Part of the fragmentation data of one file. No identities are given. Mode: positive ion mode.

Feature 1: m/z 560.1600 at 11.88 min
#	MZ	Int.
1	397.292	20
2	431.294	21
3	485.157	25
4	499.279	21
5	500.372	23
6	541.275	100
7	542.261	60
8	543.239	37
9	550.574	28
10	558.642	40

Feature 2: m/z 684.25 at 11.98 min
#	MZ	Int.
1	536.111	31
2	537.231	32
3	555.281	27
4	568.320	29
5	599.066	22
6	639.189	40
7	665.363	73
8	666.345	100
9	667.337	27
10	675.488	27

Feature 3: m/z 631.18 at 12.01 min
#	MZ	Int.
1	288.211	26
2	423.004	19
3	502.277	37
4	503.253	24
5	513.400	19
6	545.775	32
7	584.148	21
8	612.231	100
9	613.244	84
10	614.265	41

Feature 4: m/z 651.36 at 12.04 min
#	MZ	Int.
1	502.964	21
2	521.255	18
3	537.366	23
4	590.270	17
5	606.234	42
6	607.246	25
7	608.336	23
8	632.335	100
9	633.241	74
10	634.353	62

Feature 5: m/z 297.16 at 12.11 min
#	MZ	Int.
1	104.135	37
2	156.173	64
3	208.034	83
4	223.048	30
5	225.182	35
6	230.095	72
7	237.188	42
8	278.155	71
9	279.117	100
10	280.081	49

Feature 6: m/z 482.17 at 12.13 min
#	MZ	Int.
1	140.184	72
2	229.957	27
3	303.159	36
4	329.966	49
5	398.157	62
6	423.157	29
7	436.187	29
8	463.215	71
9	464.158	100
10	465.212	46

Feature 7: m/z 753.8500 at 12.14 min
#	MZ	Int.
1	606.152	22
2	622.311	19
3	624.286	25
4	625.323	15
5	640.346	19
6	708.438	21
7	709.317	24
8	734.501	57
9	735.472	100
10	736.476	45

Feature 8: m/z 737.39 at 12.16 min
#	MZ	Int.
1	605.376	24
2	607.484	24
3	608.391	36
4	623.347	30
5	692.303	51
6	693.323	33
7	718.339	89
8	719.357	100
9	720.316	30
10	727.885	26

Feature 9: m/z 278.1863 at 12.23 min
#	MZ	Int.
1	186.074	7
2	187.080	27
3	188.188	11
4	231.063	7
5	232.093	10
6	233.121	7
7	235.147	6
8	259.157	56
9	260.166	100
10	261.224	11

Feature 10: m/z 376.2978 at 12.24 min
#	MZ	Int.
1	207.167	12
2	223.155	14
3	230.174	100
4	248.063	24
5	285.132	18
6	357.223	36
7	358.306	34
8	359.170	46
9	360.263	16
10	367.875	17

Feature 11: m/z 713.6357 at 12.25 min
#	MZ	Int.
1	567.217	21
2	585.482	36
3	598.308	19
4	600.408	26
5	669.184	35
6	670.329	29
7	695.394	100
8	696.429	66
9	697.393	39
10	698.446	25

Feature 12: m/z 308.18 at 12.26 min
#	MZ	Int.
1	203.175	23
2	217.146	44
3	218.081	23
4	234.197	28
5	239.229	21
6	265.221	30
7	272.324	52
8	289.158	51
9	290.247	100
10	291.178	54

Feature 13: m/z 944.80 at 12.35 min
#	MZ	Int.
1	741.367	30
2	831.529	45
3	867.348	31
4	899.733	60
5	921.182	27
6	925.476	100
7	926.364	72
8	927.416	57
9	928.321	27
10	934.135	30

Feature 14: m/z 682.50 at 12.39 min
#	MZ	Int.
1	534.100	67
2	535.128	67
3	550.206	34
4	622.337	47
5	637.631	45
6	640.628	33
7	663.249	100
8	664.326	92
9	665.219	73
10	672.874	54

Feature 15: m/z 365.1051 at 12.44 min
#	MZ	Int.
1	203.053	100
2	305.137	81
3	306.215	10
4	320.031	11
5	335.366	12
6	346.156	13
7	347.140	97
8	348.131	20
9	355.273	17
10	356.126	23

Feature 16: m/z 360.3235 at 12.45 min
#	MZ	Int.
1	268.891	65
2	291.053	76
3	315.026	80
4	325.029	69
5	341.136	87
6	342.123	100
7	343.066	71
8	351.335	71
9	352.087	49
10	353.270	86

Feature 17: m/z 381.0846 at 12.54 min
#	MZ	Int.
1	156.173	16
2	202.182	53
3	246.029	21
4	249.760	22
5	262.009	100
6	264.218	21
7	344.159	16
8	362.303	47
9	363.289	57
10	371.133	23

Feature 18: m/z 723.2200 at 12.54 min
#	MZ	Int.
1	594.515	24
2	595.372	20
3	610.195	17
4	638.058	26
5	678.281	37
6	679.309	33
7	687.648	17
8	704.259	69
9	705.341	100
10	706.358	36

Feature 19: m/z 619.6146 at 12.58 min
#	MZ	Int.
1	433.102	9
2	489.415	14
3	503.403	11
4	545.463	10
5	560.186	100
6	561.263	28
7	574.272	12
8	600.322	39
9	601.198	70
10	602.265	26

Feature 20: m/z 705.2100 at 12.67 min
#	MZ	Int.
1	543.282	46
2	575.339	26
3	594.040	30
4	645.244	66
5	659.675	26
6	660.457	53
7	685.576	63
8	686.392	100
9	687.274	86
10	688.289	42

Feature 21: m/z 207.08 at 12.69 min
#	MZ	Int.
1	123.045	60
2	162.090	4
3	162.865	7
4	189.994	100
5	191.178	21

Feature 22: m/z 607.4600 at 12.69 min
#	MZ	Int.
1	264.035	75
2	265.171	25
3	418.359	30
4	437.094	36
5	453.088	28
6	492.279	19
7	571.297	20
8	588.368	64
9	589.361	100
10	590.400	41

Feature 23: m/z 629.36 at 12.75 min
#	MZ	Int.
1	246.040	33
2	421.167	21
3	437.163	29
4	482.216	22
5	513.455	29
6	569.247	24
7	610.193	100
8	611.246	93
9	612.392	45
10	622.080	77

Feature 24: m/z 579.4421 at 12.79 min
#	MZ	Int.
1	432.241	24
2	450.251	28
3	451.196	26
4	464.310	27
5	534.320	38
6	535.233	28
7	548.252	28
8	560.302	84
9	561.290	100
10	562.288	75

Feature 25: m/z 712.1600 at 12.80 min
#	MZ	Int.
1	527.308	37
2	582.558	27
3	583.466	25
4	597.397	25
5	666.522	28
6	667.500	34
7	692.486	62
8	693.403	100
9	694.455	75
10	695.450	28

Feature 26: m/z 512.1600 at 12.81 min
#	MZ	Int.
1	383.304	40
2	392.169	51
3	396.242	33
4	398.209	34
5	450.939	45
6	493.234	100
7	494.263	86
8	502.131	35
9	503.005	33
10	510.652	52

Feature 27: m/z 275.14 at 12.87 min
#	MZ	Int.
1	156.074	85
2	157.114	100
3	158.181	24
4	175.161	23
5	186.104	25
6	203.226	14
7	215.081	16
8	256.189	77
9	257.107	74
10	258.125	21

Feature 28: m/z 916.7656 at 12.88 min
#	MZ	Int.
1	645.475	100
2	646.464	38
3	647.511	7
4	661.309	5
5	673.445	44
6	674.481	18
7	675.527	5
8	897.272	9
9	898.611	13
10	899.624	7

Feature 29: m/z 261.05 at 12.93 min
#	MZ	Int.
1	130.126	10
2	147.076	12
3	191.870	9
4	193.021	9
5	214.163	8
6	217.235	18
7	242.174	100
8	243.155	97
9	244.118	34
10	251.876	8

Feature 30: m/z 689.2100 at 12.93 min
#	MZ	Int.
1	347.110	22
2	365.176	22
3	467.189	10
4	509.208	52
5	527.208	100
6	528.249	18
7	629.240	69
8	630.268	12
9	671.209	29
10	672.270	10

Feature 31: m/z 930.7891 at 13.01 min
#	MZ	Int.
1	607.284	39
2	661.401	33
3	814.383	24
4	868.756	25
5	870.180	29
6	885.841	26
7	911.766	100
8	912.582	73
9	913.677	56
10	914.543	31

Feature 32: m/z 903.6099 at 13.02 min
#	MZ	Int.
1	645.538	69
2	646.591	91
3	647.585	27
4	659.433	51
5	660.398	39
6	661.481	100
7	843.311	16
8	884.408	20
9	885.444	45
10	886.406	33

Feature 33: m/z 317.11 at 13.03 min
#	MZ	Int.
1	169.205	15
2	196.100	28
3	227.247	11
4	228.198	16
5	272.266	43
6	280.147	16
7	281.059	14
8	298.182	87
9	299.204	100
10	300.263	22

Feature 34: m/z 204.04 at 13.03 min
#	MZ	Int.
1	129.173	59
2	136.147	97
3	143.163	42
4	148.165	56
5	158.176	79
6	183.021	43
7	185.036	82
8	186.121	100
9	187.169	59
10	192.215	40

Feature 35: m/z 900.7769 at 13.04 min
#	MZ	Int.
1	645.416	100
2	646.458	8
3	657.402	10
4	658.488	6
5	659.466	33
6	856.386	7
7	857.402	8
8	881.504	18
9	882.453	21
10	883.500	17

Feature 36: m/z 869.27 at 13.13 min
#	MZ	Int.
1	705.240	50
2	706.219	53
3	754.497	44
4	807.319	52
5	808.336	62
6	824.556	32
7	849.555	65
8	850.462	94
9	851.449	100
10	852.472	30

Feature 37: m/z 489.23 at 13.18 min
#	MZ	Int.
1	357.250	18
2	360.238	22
3	397.983	22
4	399.296	18
5	453.348	26
6	470.251	100
7	471.354	96
8	472.307	30
9	479.083	25
10	480.167	44

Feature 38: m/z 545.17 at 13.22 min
#	MZ	Int.
1	365.265	66
2	397.239	28
3	413.259	26
4	416.276	36
5	428.428	26
6	526.284	92
7	527.348	100
8	528.285	54
9	534.777	27
10	536.276	39

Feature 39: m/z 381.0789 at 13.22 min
#	MZ	Int.
1	250.127	77
2	251.162	34
3	254.110	18
4	269.185	19
5	292.169	18
6	364.146	100
7	365.092	89
8	366.072	43
9	373.140	59
10	373.977	77

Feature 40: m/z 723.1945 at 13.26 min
#	MZ	Int.
1	381.153	35
2	382.122	56
3	383.204	32
4	597.275	28
5	602.079	43
6	681.296	33
7	695.387	25
8	706.280	83
9	707.349	100
10	708.406	61

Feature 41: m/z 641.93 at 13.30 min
#	MZ	Int.
1	494.235	20
2	511.276	21
3	512.340	23
4	527.271	27
5	528.223	20
6	622.490	69
7	623.391	100
8	624.309	49
9	625.262	22
10	631.606	27

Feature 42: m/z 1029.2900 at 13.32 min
#	MZ	Int.
1	705.289	18
2	849.214	20
3	867.313	57
4	868.345	24
5	967.553	9
6	969.217	100
7	970.263	38
8	1010.236	16
9	1011.504	29
10	1012.695	19

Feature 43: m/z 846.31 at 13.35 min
#	MZ	Int.
1	698.456	17
2	699.424	17
3	717.394	14
4	726.357	13
5	727.146	17
6	801.430	17
7	802.338	24
8	827.339	69
9	828.482	100
10	829.473	44

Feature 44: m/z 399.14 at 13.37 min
#	MZ	Int.
1	207.014	17
2	250.140	83
3	270.120	18
4	286.217	25
5	298.131	39
6	380.217	47
7	381.150	56
8	382.037	100
9	389.201	23
10	390.032	29

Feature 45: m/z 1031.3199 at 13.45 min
#	MZ	Int.
1	527.277	17
2	706.380	17
3	867.347	16
4	868.507	55
5	869.379	18
6	969.559	17
7	970.379	100
8	971.437	53
9	1012.632	35
10	1013.459	35

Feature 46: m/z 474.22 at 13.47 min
#	MZ	Int.
1	246.219	21
2	345.282	42
3	360.016	25
4	429.153	20
5	438.285	19
6	455.383	100
7	456.350	97
8	457.309	29
9	464.240	43
10	465.203	59

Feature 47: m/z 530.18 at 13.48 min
#	MZ	Int.
1	347.218	25
2	348.232	25
3	349.210	67
4	365.200	34
5	366.160	33
6	367.165	100
7	469.275	91
8	511.280	95
9	512.269	44
10	520.224	29

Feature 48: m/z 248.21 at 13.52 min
#	MZ	Int.
1	147.195	21
2	159.120	6
3	173.154	6
4	190.226	6
5	201.132	16
6	202.192	13
7	219.204	6
8	229.145	23
9	230.208	100
10	231.149	19

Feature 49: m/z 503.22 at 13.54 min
#	MZ	Int.
1	356.231	18
2	371.243	19
3	374.214	15
4	385.280	23
5	467.296	14
6	484.309	91
7	485.249	100
8	486.296	37
9	493.244	40
10	494.066	52

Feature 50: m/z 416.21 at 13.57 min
#	MZ	Int.
1	245.875	14
2	288.219	12
3	304.332	12
4	397.172	100
5	398.164	80
6	399.242	23
7	400.295	15
8	406.168	25
9	407.099	33
10	408.010	12

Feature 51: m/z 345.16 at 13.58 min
#	MZ	Int.
1	118.153	38
2	158.140	33
3	228.188	40
4	246.290	35
5	264.282	42
6	326.263	50
7	327.309	100
8	328.281	68
9	335.994	87
10	336.817	44

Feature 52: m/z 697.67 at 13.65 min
#	MZ	Int.
1	527.367	86
2	550.156	39
3	568.362	25
4	583.378	23
5	652.357	27
6	678.296	88
7	679.374	100
8	680.350	58
9	681.302	28
10	687.480	32

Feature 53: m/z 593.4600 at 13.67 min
#	MZ	Int.
1	461.191	22
2	463.335	18
3	481.230	20
4	548.284	23
5	549.338	20
6	574.313	76
7	575.269	100
8	576.294	53
9	583.489	53
10	584.660	21

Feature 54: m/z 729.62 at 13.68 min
#	MZ	Int.
1	223.980	27
2	543.102	38
3	583.304	30
4	600.379	22
5	608.330	21
6	685.333	25
7	686.337	26
8	710.357	74
9	711.382	100
10	712.337	57

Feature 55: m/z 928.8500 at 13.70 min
#	MZ	Int.
1	814.614	28
2	853.600	20
3	867.575	22
4	884.464	23
5	885.493	21
6	892.448	24
7	909.573	52
8	910.370	100
9	911.296	73
10	912.228	47

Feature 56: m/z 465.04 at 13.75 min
#	MZ	Int.
1	285.304	32
2	303.301	43
3	305.294	20
4	406.340	26
5	418.926	40
6	446.248	76
7	447.314	100
8	454.748	23
9	456.458	32
10	457.950	23

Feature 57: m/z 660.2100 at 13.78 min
#	MZ	Int.
1	453.092	18
2	528.234	25
3	544.372	19
4	599.245	19
5	615.294	29
6	616.295	17
7	641.234	65
8	642.270	100
9	643.260	45
10	649.824	22

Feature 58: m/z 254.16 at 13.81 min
#	MZ	Int.
1	194.209	70
2	195.181	100
3	220.188	4
4	236.238	6
5	237.276	38

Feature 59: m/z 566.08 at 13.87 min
#	MZ	Int.
1	223.995	48
2	446.117	59
3	506.172	37
4	521.076	43
5	522.195	46
6	547.371	75
7	548.292	100
8	549.338	94
9	550.482	36
10	558.062	48

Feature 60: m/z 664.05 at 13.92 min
#	MZ	Int.
1	535.336	23
2	547.140	21
3	548.364	20
4	619.362	42
5	620.466	41
6	644.641	23
7	645.286	98
8	646.227	100
9	647.283	68
10	654.137	35

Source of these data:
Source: Bacillus
Mass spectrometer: LTQ FT
Run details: material: bacterial colony; method: nanoDESI LTQ FT
Data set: MS/MS networking guided analysis of molecule and gene cluster families - Figure 1
Accession: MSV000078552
